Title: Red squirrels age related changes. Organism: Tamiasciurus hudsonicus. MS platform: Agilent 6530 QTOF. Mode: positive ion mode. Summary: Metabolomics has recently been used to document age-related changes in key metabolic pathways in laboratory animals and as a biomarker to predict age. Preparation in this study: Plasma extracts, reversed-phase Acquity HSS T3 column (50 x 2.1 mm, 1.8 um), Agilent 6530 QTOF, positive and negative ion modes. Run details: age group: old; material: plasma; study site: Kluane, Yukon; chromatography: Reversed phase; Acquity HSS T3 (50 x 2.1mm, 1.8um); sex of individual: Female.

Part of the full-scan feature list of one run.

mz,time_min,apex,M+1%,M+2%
867.551,22.88,8.5e3,-,-
776.513,22.88,8.3e3,45,46
662.438,22.88,8.0e3,-,-
931.568,22.88,7.2e3,-,-
551.433,22.88,6.6e3,-,-
754.462,22.88,6.5e3,55,-
923.567,22.88,6.3e3,-,-
490.329,22.88,5.9e3,-,-
758.492,22.88,5.6e3,50,-
434.754,22.88,5.6e3,-,-
684.443,22.88,4.6e3,-,-
601.453,22.88,4.6e3,-,-
937.560,22.88,4.6e3,-,-
939.566,22.88,4.3e3,-,-
399.220,22.88,3.6e3,-,-
470.341,22.88,3.4e3,-,-
904.557,22.89,2.2e4,49,-
861.567,22.89,1.7e4,-,-
730.465,22.89,1.7e4,40,-
295.196,22.89,1.6e4,21,-
660.425,22.89,1.6e4,39,-
336.221,22.89,1.5e4,-,-
820.555,22.89,1.4e4,48,-
354.196,22.89,1.4e4,23,44
715.447,22.89,9.7e3,-,-
792.548,22.89,7.2e3,66,-
909.565,22.89,7.1e3,-,-
744.477,22.89,6.5e3,-,-
379.219,22.89,6.5e3,-,-
365.183,22.89,5.8e3,-,-
646.414,22.89,5.7e3,-,-
393.220,22.89,4.9e3,-,-
945.559,22.89,4.4e3,-,-
784.499,22.89,4.2e3,-,-
519.358,22.89,3.9e3,-,-
364.194,22.89,3.8e3,-,-
434.247,22.89,3.5e3,-,-
788.535,22.90,1.8e4,46,-
899.574,22.90,1.3e4,-,-
331.263,22.90,8.0e3,-,-
668.443,22.90,7.7e3,45,-
306.276,22.90,7.2e3,-,-
574.386,22.90,6.7e3,-,-
433.747,22.90,6.0e3,50,-
431.313,22.90,2.2e4,25,-
569.384,22.90,1.9e4,37,13
808.525,22.90,1.0e4,-,-
899.696,22.90,6.4e3,-,-
409.332,22.90,6.2e3,-,-
703.486,22.90,3.9e3,-,-
685.467,22.90,3.2e3,-,-
363.702,22.90,3.2e3,-,-
586.383,22.91,5.9e3,-,-
454.758,22.91,3.9e3,-,-
437.776,22.92,1.6e4,52,-
445.770,22.92,7.6e3,50,-
447.762,22.92,6.1e3,-,-
455.759,22.92,5.8e3,-,-
443.757,22.92,4.3e3,-,-
464.767,22.92,4.0e3,-,-
690.464,22.93,2.3e4,-,-
184.985,22.93,2.2e4,-,-
186.981,22.93,9.0e3,-,-
446.762,22.93,8.7e3,-,-
456.766,22.93,6.3e3,-,-
438.767,22.93,3.9e3,-,-
907.759,22.93,3.7e3,-,-
671.572,22.94,8.5e3,56,-
457.769,22.94,3.6e3,-,-
747.494,22.95,3.4e3,-,-
915.008,22.97,2.2e4,-,-
900.013,22.97,1.6e4,-,-
339.287,22.97,1.6e4,-,-
923.015,22.97,1.0e4,60,-
910.009,22.97,6.9e3,-,-
704.486,23.00,1.0e4,-,-
443.758,23.00,3.8e3,-,-
567.372,23.00,1.0e4,-,-
585.381,23.00,7.9e3,-,-
672.576,23.00,4.0e3,-,-
917.713,23.00,3.3e3,-,-
714.471,23.01,2.2e4,41,-
716.480,23.01,1.6e4,44,22
261.221,23.01,1.1e4,-,-
738.469,23.01,1.1e4,38,-
166.102,23.01,9.7e3,-,-
901.715,23.01,5.7e3,-,-
569.384,23.01,4.1e3,-,-
720.475,23.01,3.3e3,64,-
804.542,23.02,2.1e4,48,-
660.428,23.02,9.3e3,46,21
449.771,23.02,4.3e3,47,-
442.754,23.02,4.1e3,-,-
682.415,23.02,3.7e3,-,-
458.765,23.02,3.4e3,66,-
793.544,23.02,3.4e3,-,-
464.763,23.02,3.4e3,-,-
435.757,23.03,8.4e3,50,-
782.514,23.03,3.3e3,-,-
578.418,23.04,9.3e3,38,-
